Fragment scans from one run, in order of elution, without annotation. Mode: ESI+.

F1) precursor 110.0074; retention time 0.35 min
55.938 | 22; 56.969 | 13
57.940 | 11; 59.007 | 13
66.023 | 18; 68.987 | 79
72.942 | 15; 77.017 | 9
78.004 | 59; 79.004 | 29
80.002 | 17; 83.001 | 38
84.002 | 12; 84.964 | 14
87.009 | 100; 88.009 | 32
89.006 | 11; 96.015 | 17
96.993 | 11; 97.005 | 11
97.016 | 19; 98.006 | 15

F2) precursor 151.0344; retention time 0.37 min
66.023 | 53; 67.024 | 8
68.022 | 7; 68.987 | 90
69.988 | 10; 70.984 | 12
82.018 | 46; 83.020 | 4
84.017 | 5; 84.965 | 4
86.998 | 30; 88.994 | 3
96.993 | 21; 100.028 | 4
105.009 | 5; 110.014 | 100
111.015 | 11; 112.011 | 8
128.024 | 44; 129.027 | 5
146.034 | 5

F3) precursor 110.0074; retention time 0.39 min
55.939 | 8; 56.970 | 9
57.940 | 9; 59.007 | 7
66.023 | 18; 68.987 | 100
69.988 | 10; 70.985 | 10
72.941 | 7; 76.985 | 10
78.003 | 17; 82.018 | 9
83.003 | 8; 84.964 | 10
86.011 | 8; 86.998 | 34
87.009 | 15; 88.009 | 12
96.014 | 7; 96.993 | 34
97.014 | 6; 98.005 | 10

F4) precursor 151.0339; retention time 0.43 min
56.054 | 8; 66.023 | 55
68.022 | 5; 68.987 | 77
69.988 | 12; 70.984 | 10
82.019 | 47; 84.016 | 6
84.049 | 74; 85.052 | 6
86.997 | 22; 88.994 | 5
96.993 | 16; 100.030 | 8
102.060 | 18; 110.014 | 100
111.014 | 10; 112.011 | 11
118.926 | 7; 128.024 | 40
130.022 | 8; 130.056 | 6

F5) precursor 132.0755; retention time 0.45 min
43.033 | 17; 44.054 | 39
44.967 | 3; 68.987 | 7
69.989 | 5; 70.034 | 4
70.071 | 6; 74.029 | 48
82.019 | 3; 84.049 | 24
84.965 | 16; 86.076 | 3
87.060 | 19; 88.044 | 17
90.060 | 100; 91.065 | 5
104.112 | 5; 114.071 | 8
115.054 | 3; 118.924 | 4
120.038 | 3

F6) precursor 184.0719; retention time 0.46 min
45.038 | 4; 55.939 | 4
56.054 | 13; 56.947 | 10
58.070 | 9; 60.085 | 9
71.078 | 18; 72.942 | 7
80.979 | 32; 84.965 | 8
86.102 | 83; 87.104 | 5
97.974 | 24; 98.989 | 42
99.973 | 5; 104.111 | 5
113.968 | 4; 125.005 | 100
126.028 | 4; 141.964 | 4
163.975 | 4; 166.067 | 5

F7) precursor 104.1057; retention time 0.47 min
42.038 | 5; 44.017 | 6
45.038 | 14; 56.054 | 6
56.969 | 17; 58.070 | 54
60.085 | 100; 61.088 | 6
64.021 | 8; 70.018 | 5
79.023 | 10; 82.019 | 7
88.028 | 6

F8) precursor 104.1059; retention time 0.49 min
44.054 | 11; 45.037 | 14
56.054 | 6; 56.969 | 25
58.069 | 48; 60.050 | 5
60.085 | 100; 61.013 | 6
64.020 | 6; 70.018 | 7
79.022 | 13; 87.047 | 8
88.029 | 6; 100.030 | 5

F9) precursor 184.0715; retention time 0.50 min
55.939 | 6; 56.054 | 13
56.947 | 12; 58.070 | 10
60.085 | 15; 71.078 | 18
80.978 | 15; 86.101 | 62
87.105 | 3; 97.974 | 18
98.989 | 46; 99.974 | 4
104.111 | 6; 124.942 | 3
125.005 | 100; 166.068 | 6

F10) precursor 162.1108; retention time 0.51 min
43.022 | 7; 44.054 | 8
55.938 | 4; 56.970 | 7
57.038 | 6; 57.058 | 3
58.070 | 34; 59.077 | 6
60.085 | 46; 68.987 | 8
84.963 | 5; 85.033 | 33
101.065 | 8; 102.097 | 32
103.044 | 100; 104.111 | 4
109.033 | 4; 114.994 | 4
120.971 | 12; 124.032 | 4
160.137 | 11

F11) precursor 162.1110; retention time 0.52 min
43.022 | 5; 58.070 | 17
60.085 | 52; 68.987 | 5
72.943 | 5; 83.054 | 4
85.033 | 28; 86.998 | 3
90.981 | 6; 98.065 | 4
101.065 | 12; 102.096 | 40
103.044 | 100; 114.993 | 6
120.971 | 11; 123.023 | 5
123.046 | 3; 132.047 | 3
133.003 | 3; 160.138 | 22

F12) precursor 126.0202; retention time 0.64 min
44.054 | 11; 56.054 | 4
56.969 | 23; 58.070 | 4
64.973 | 4; 68.987 | 4
78.039 | 10; 80.054 | 38
82.020 | 6; 84.964 | 51
96.049 | 9; 106.033 | 4
108.017 | 10; 110.980 | 10
119.923 | 7; 123.060 | 100

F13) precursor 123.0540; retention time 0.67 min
44.054 | 4; 52.022 | 5
53.043 | 11; 56.054 | 4
56.969 | 21; 57.037 | 5
61.045 | 8; 74.064 | 4
78.038 | 15; 78.989 | 4
80.055 | 100; 82.019 | 10
84.964 | 21; 95.066 | 4
96.049 | 9; 100.031 | 5
106.033 | 9; 108.016 | 8
119.925 | 4; 120.098 | 3

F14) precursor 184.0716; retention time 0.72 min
45.038 | 4; 55.938 | 3
56.054 | 10; 56.947 | 7
58.070 | 8; 60.085 | 10
71.077 | 14; 80.978 | 22
81.040 | 3; 86.101 | 60
87.106 | 4; 91.059 | 12
97.973 | 6; 98.989 | 50
104.112 | 6; 107.055 | 6
119.055 | 5; 123.050 | 13
125.005 | 100; 126.027 | 5
136.081 | 20; 166.065 | 3

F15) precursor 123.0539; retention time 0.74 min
51.027 | 7; 52.021 | 7
52.036 | 7; 53.042 | 23
56.054 | 7; 56.969 | 16
61.044 | 14; 70.017 | 5
74.065 | 5; 78.039 | 38
80.054 | 100; 82.019 | 6
84.964 | 19; 96.049 | 11
106.033 | 12; 108.017 | 8
119.922 | 8

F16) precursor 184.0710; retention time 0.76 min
56.054 | 5; 56.946 | 5
58.069 | 6; 60.085 | 11
71.077 | 13; 77.043 | 4
80.978 | 21; 81.038 | 8
86.101 | 82; 87.105 | 6
91.059 | 10; 95.055 | 6
97.974 | 9; 98.989 | 41
104.111 | 4; 119.054 | 11
123.049 | 11; 125.005 | 100
126.026 | 3; 136.080 | 29
165.059 | 4; 166.067 | 6

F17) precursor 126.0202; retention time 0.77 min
44.053 | 10; 51.027 | 6
53.043 | 11; 55.939 | 6
56.969 | 14; 64.974 | 4
68.985 | 4; 78.038 | 18
79.046 | 6; 80.054 | 50
81.057 | 6; 82.019 | 6
84.964 | 30; 108.016 | 17
110.981 | 7; 123.060 | 100
124.066 | 4

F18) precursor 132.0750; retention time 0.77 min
43.034 | 12; 44.054 | 28
56.054 | 4; 56.970 | 5
70.033 | 6; 70.070 | 5
74.028 | 24; 84.049 | 23
84.964 | 3; 86.064 | 4
86.101 | 10; 87.060 | 6
88.044 | 10; 90.060 | 100

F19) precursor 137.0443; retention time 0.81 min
55.034 | 16; 61.043 | 10
64.003 | 15; 65.019 | 11
70.033 | 25; 70.070 | 16
72.942 | 8; 74.028 | 100
79.026 | 50; 82.019 | 59
82.045 | 9; 88.044 | 30
91.057 | 7; 93.050 | 7
94.044 | 29; 100.029 | 9
104.023 | 26; 110.039 | 51
113.029 | 16; 115.968 | 9
119.040 | 50; 121.045 | 33

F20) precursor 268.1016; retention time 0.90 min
110.040 | 8; 119.041 | 12
136.066 | 46; 137.050 | 100
138.053 | 4

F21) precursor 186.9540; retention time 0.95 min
55.939 | 14; 56.054 | 14
56.946 | 13; 60.085 | 13
70.070 | 14; 72.942 | 12
80.979 | 17; 86.101 | 98
97.973 | 23; 98.989 | 32
99.973 | 10; 100.938 | 13
117.940 | 9; 125.005 | 94
126.026 | 11; 126.973 | 20
127.981 | 15; 128.943 | 11
141.964 | 9; 163.946 | 14
184.077 | 100; 185.081 | 9

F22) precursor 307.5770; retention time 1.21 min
55.023 | 5; 56.054 | 4
76.026 | 11; 76.044 | 13
84.049 | 100; 85.044 | 12
102.060 | 4; 116.021 | 6
130.055 | 79; 131.052 | 7
139.039 | 5; 140.021 | 8
142.037 | 6; 162.027 | 5
177.037 | 18; 179.053 | 8
185.044 | 6; 211.025 | 7
231.048 | 27; 235.026 | 14
243.047 | 6; 257.081 | 8

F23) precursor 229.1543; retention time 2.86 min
55.938 | 36; 56.947 | 37
70.070 | 9; 72.942 | 20
74.957 | 7; 89.945 | 5
96.966 | 13; 97.973 | 11
100.936 | 11; 101.945 | 9
114.976 | 18; 117.940 | 11
118.948 | 7; 124.973 | 22
128.956 | 21; 135.949 | 10
141.964 | 14; 145.934 | 100
163.944 | 39; 186.961 | 22

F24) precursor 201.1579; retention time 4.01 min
55.939 | 4; 71.054 | 5
72.942 | 5; 113.112 | 14
114.096 | 100; 114.976 | 3
115.099 | 7; 117.940 | 3
124.971 | 4; 128.955 | 3
131.122 | 24

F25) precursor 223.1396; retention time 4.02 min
67.058 | 17; 99.975 | 19
125.020 | 100; 126.022 | 21
127.016 | 19; 141.964 | 27
179.066 | 18; 207.062 | 40

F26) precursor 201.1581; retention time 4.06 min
71.054 | 4; 96.965 | 3
113.112 | 14; 114.096 | 100
115.099 | 7; 117.939 | 4
124.973 | 4; 131.123 | 23

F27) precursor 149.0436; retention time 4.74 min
61.014 | 5; 66.023 | 5
68.987 | 12; 73.051 | 20
75.031 | 20; 115.009 | 10
133.018 | 100; 134.018 | 8
135.014 | 6

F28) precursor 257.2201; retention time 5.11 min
55.059 | 7; 71.053 | 4
100.117 | 46; 117.144 | 4
169.175 | 3; 170.159 | 43
171.162 | 4; 187.185 | 100
188.188 | 10; 239.216 | 5

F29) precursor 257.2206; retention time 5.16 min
71.053 | 3; 100.117 | 40
170.159 | 36; 171.162 | 5
187.185 | 100; 188.188 | 9
239.216 | 5

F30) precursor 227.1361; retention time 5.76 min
55.938 | 6; 56.947 | 5
69.001 | 4; 71.090 | 6
72.942 | 4; 86.064 | 5
97.033 | 16; 101.944 | 3
105.940 | 4; 114.059 | 11
114.976 | 5; 117.940 | 4
128.955 | 8; 129.070 | 12
141.963 | 3; 143.964 | 3
145.934 | 34; 157.065 | 100
158.069 | 7; 163.945 | 16
181.956 | 3; 186.962 | 6

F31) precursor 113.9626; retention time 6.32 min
57.939 | 83; 59.935 | 48
61.932 | 6; 63.933 | 6
71.933 | 5; 72.941 | 17
74.941 | 7; 79.004 | 65
80.002 | 38; 81.001 | 10
84.000 | 19; 84.952 | 7
84.999 | 16; 88.009 | 100
89.007 | 63; 90.007 | 8
91.006 | 7; 93.006 | 11
97.015 | 37; 98.008 | 18
98.965 | 7; 106.020 | 9

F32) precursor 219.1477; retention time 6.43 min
51.027 | 6; 55.059 | 11
77.044 | 20; 83.090 | 10
94.070 | 100; 100.117 | 6
120.051 | 5; 137.076 | 69
138.079 | 9; 158.159 | 21
217.111 | 8

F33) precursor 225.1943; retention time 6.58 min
55.059 | 30; 55.939 | 7
56.947 | 7; 61.044 | 11
72.942 | 5; 73.051 | 6
83.090 | 16; 97.974 | 6
100.117 | 100; 100.938 | 5
114.977 | 7; 128.955 | 6
133.019 | 5; 141.962 | 5
143.123 | 37; 145.935 | 34
163.944 | 10; 186.961 | 5
191.005 | 5; 207.037 | 48
208.038 | 12; 209.035 | 9

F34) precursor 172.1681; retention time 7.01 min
55.058 | 19; 57.074 | 46
60.990 | 41; 62.986 | 22
69.075 | 27; 74.065 | 32
79.001 | 43; 84.965 | 26
86.021 | 27; 88.019 | 42
88.080 | 100; 88.986 | 85
89.943 | 29; 90.908 | 26
102.096 | 90; 104.012 | 20
116.113 | 49; 130.013 | 98
130.127 | 19; 132.009 | 55
148.024 | 29; 150.021 | 19

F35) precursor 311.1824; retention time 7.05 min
57.075 | 14; 81.075 | 3
107.055 | 4; 109.033 | 4
111.049 | 8; 163.117 | 3
181.054 | 5; 191.110 | 7
209.122 | 52; 210.125 | 6
237.117 | 100; 238.119 | 13
255.127 | 18; 256.130 | 5
293.175 | 4

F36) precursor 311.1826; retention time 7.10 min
55.022 | 5; 57.074 | 20
83.054 | 7; 91.060 | 8
95.087 | 3; 97.069 | 3
105.075 | 4; 109.033 | 6
111.050 | 15; 125.102 | 4
153.059 | 6; 191.113 | 4
209.122 | 47; 210.123 | 8
237.116 | 100; 238.120 | 8
255.126 | 28; 256.132 | 3
262.224 | 3; 290.224 | 10
293.180 | 8; 311.186 | 6

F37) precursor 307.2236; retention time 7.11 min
55.059 | 6; 67.059 | 7
69.075 | 4; 79.059 | 13
81.075 | 16; 91.059 | 15
93.076 | 13; 95.091 | 6
105.075 | 8; 107.090 | 6
121.070 | 9; 121.106 | 5
159.123 | 4; 161.102 | 6
163.116 | 5; 237.116 | 12
243.210 | 6; 261.225 | 46
262.229 | 8; 289.220 | 100
290.224 | 30; 291.228 | 6

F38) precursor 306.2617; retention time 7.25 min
55.059 | 30; 73.070 | 100
95.090 | 4; 145.127 | 24
146.131 | 5; 289.219 | 8

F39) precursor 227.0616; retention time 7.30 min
55.938 | 26; 56.947 | 41
58.947 | 17; 72.942 | 24
80.055 | 25; 93.062 | 17
97.974 | 16; 99.975 | 16
105.048 | 25; 114.976 | 28
116.978 | 19; 118.947 | 23
124.026 | 37; 124.962 | 18
126.974 | 47; 128.956 | 38
143.965 | 31; 145.934 | 100
150.030 | 20; 163.944 | 67
181.953 | 16; 186.957 | 21

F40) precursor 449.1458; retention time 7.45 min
57.075 | 10; 83.053 | 13
98.989 | 6; 163.018 | 6
175.020 | 43; 181.030 | 7
227.053 | 9; 331.135 | 21
337.027 | 12; 387.195 | 26
388.198 | 11; 393.088 | 100
394.092 | 14; 409.175 | 5
449.146 | 13

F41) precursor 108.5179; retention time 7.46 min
55.939 | 14; 57.939 | 87
59.935 | 9; 68.998 | 4
69.999 | 4; 72.942 | 8
74.943 | 9; 78.004 | 22
79.004 | 55; 80.002 | 4
81.942 | 8; 83.001 | 10
84.002 | 32; 87.009 | 32
88.009 | 100; 89.008 | 9
93.007 | 12; 96.015 | 4
97.014 | 49; 98.005 | 23
98.966 | 9; 99.003 | 4

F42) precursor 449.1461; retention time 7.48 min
83.055 | 25; 151.019 | 6
163.021 | 7; 175.021 | 8
331.134 | 6; 337.024 | 14
387.195 | 6; 393.089 | 100
394.089 | 12; 449.152 | 11

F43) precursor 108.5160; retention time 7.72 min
55.939 | 12; 57.939 | 74
59.935 | 6; 68.998 | 4
69.999 | 4; 75.002 | 4
78.003 | 13; 79.004 | 57
80.002 | 6; 81.942 | 7
83.002 | 6; 84.002 | 25
84.951 | 5; 87.009 | 18
88.009 | 100; 89.006 | 10
93.006 | 6; 96.014 | 5
97.014 | 51; 98.005 | 24
98.967 | 5; 106.019 | 10

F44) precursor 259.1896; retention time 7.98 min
55.059 | 35; 57.074 | 24
59.054 | 10; 71.090 | 22
83.054 | 22; 101.064 | 74
102.068 | 4; 111.049 | 62
129.060 | 100; 130.063 | 9
131.062 | 4; 147.070 | 6

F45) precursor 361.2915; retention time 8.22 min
55.059 | 38; 73.070 | 100
105.039 | 6; 145.128 | 13
163.081 | 7

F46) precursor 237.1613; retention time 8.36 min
65.044 | 6; 77.043 | 4
91.059 | 48; 93.076 | 5
103.060 | 5; 105.038 | 6
115.059 | 27; 116.065 | 14
119.090 | 8; 125.021 | 7
129.077 | 8; 131.090 | 100
132.093 | 10; 192.097 | 8
207.061 | 5; 207.122 | 9
222.146 | 8

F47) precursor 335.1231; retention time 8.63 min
91.059 | 16; 105.039 | 35
149.065 | 51; 150.069 | 13
335.127 | 100

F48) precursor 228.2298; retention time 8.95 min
58.947 | 21; 59.935 | 18
74.065 | 16; 77.043 | 30
88.081 | 29; 98.967 | 19
99.974 | 54; 102.095 | 17
105.038 | 52; 114.958 | 16
115.970 | 23; 116.977 | 25
117.985 | 45; 118.973 | 23
126.973 | 51; 127.980 | 75
128.970 | 27; 129.977 | 28
143.964 | 100; 145.934 | 23
145.959 | 31; 163.946 | 32

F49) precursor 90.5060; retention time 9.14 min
42.038 | 5; 55.939 | 7
57.939 | 100; 59.934 | 20
65.998 | 6; 75.993 | 5
79.004 | 9; 83.943 | 7
84.005 | 5; 84.950 | 13
88.009 | 28

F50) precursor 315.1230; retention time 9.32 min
55.058 | 3; 77.043 | 17
91.060 | 10; 105.039 | 76
106.041 | 7; 149.065 | 100
150.068 | 8

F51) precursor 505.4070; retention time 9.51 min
55.059 | 13; 73.070 | 100
74.073 | 4; 145.128 | 63
146.132 | 4

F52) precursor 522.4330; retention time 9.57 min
55.059 | 13; 60.085 | 7
71.077 | 3; 73.070 | 38
86.101 | 24; 104.112 | 61
125.005 | 21; 145.127 | 36
146.132 | 3; 166.067 | 5
184.078 | 100; 217.185 | 5
506.364 | 3

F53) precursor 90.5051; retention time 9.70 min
57.939 | 100; 59.935 | 19
68.013 | 6; 71.945 | 5
79.003 | 7; 80.946 | 7
84.998 | 6; 88.010 | 17

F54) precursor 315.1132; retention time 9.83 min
77.044 | 11; 88.081 | 3
95.055 | 3; 102.097 | 4
105.038 | 61; 106.041 | 4
149.065 | 100; 150.068 | 10
256.267 | 34; 257.272 | 8

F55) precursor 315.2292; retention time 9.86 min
57.074 | 5; 77.043 | 16
91.059 | 5; 95.053 | 3
105.039 | 91; 106.043 | 9
149.065 | 100; 150.068 | 15
151.072 | 4; 229.125 | 5
256.268 | 28; 257.269 | 3
259.173 | 7; 285.189 | 13
299.203 | 7; 300.210 | 6

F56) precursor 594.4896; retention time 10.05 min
55.059 | 12; 73.069 | 91
145.127 | 100; 146.130 | 12
217.184 | 29; 218.189 | 5
289.239 | 13; 290.244 | 4
361.297 | 5; 577.466 | 9
594.494 | 5

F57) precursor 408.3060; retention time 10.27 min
81.023 | 41; 89.065 | 7
94.031 | 18; 108.048 | 4
122.063 | 5; 136.078 | 6
150.093 | 7; 164.110 | 13
178.125 | 12; 184.078 | 7
192.139 | 6; 195.129 | 6
206.156 | 10; 220.176 | 6
221.180 | 90; 222.185 | 19
248.165 | 7; 250.182 | 100
251.185 | 14; 266.177 | 26
391.343 | 5; 406.293 | 9

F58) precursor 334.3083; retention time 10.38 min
77.043 | 6; 105.038 | 49
106.041 | 6; 149.065 | 100
150.069 | 13

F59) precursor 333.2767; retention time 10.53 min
77.043 | 6; 105.039 | 45
106.042 | 3; 149.065 | 100
150.068 | 10

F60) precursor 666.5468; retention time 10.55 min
55.059 | 16; 73.069 | 100
74.072 | 7; 145.127 | 65
146.132 | 5; 217.184 | 29
218.187 | 6; 289.241 | 28
290.246 | 4; 337.108 | 5
361.297 | 9; 433.353 | 3
649.524 | 10; 666.547 | 11

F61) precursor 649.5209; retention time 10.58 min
55.059 | 9; 67.060 | 4
73.070 | 67; 145.128 | 59
217.183 | 7; 309.283 | 9
337.108 | 100; 338.111 | 10
647.463 | 4

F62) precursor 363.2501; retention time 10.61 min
57.074 | 33; 77.043 | 8
95.091 | 5; 99.121 | 13
105.038 | 40; 106.042 | 14
149.028 | 100; 150.032 | 8
163.081 | 55; 164.084 | 16
177.080 | 5; 243.102 | 7
265.142 | 6; 361.260 | 6

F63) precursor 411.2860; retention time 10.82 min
57.074 | 5; 95.090 | 7
123.085 | 9; 231.105 | 5
233.157 | 4; 287.168 | 6
299.166 | 3; 313.183 | 14
314.185 | 4; 355.229 | 100
356.233 | 24

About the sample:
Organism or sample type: Mus musculus
Mass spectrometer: impact II
Preparation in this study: 10 mg tissue extracted with acetonitrile:methanol:water 2:2:1, dried, resuspended in acetonitrile-water 1:1; RP C18 UHPLC (BEH C18) on Bruker Impact II QTOF, positive mode.
Method: reversed-phase C18, positive mode, Impact II QTOF
Project: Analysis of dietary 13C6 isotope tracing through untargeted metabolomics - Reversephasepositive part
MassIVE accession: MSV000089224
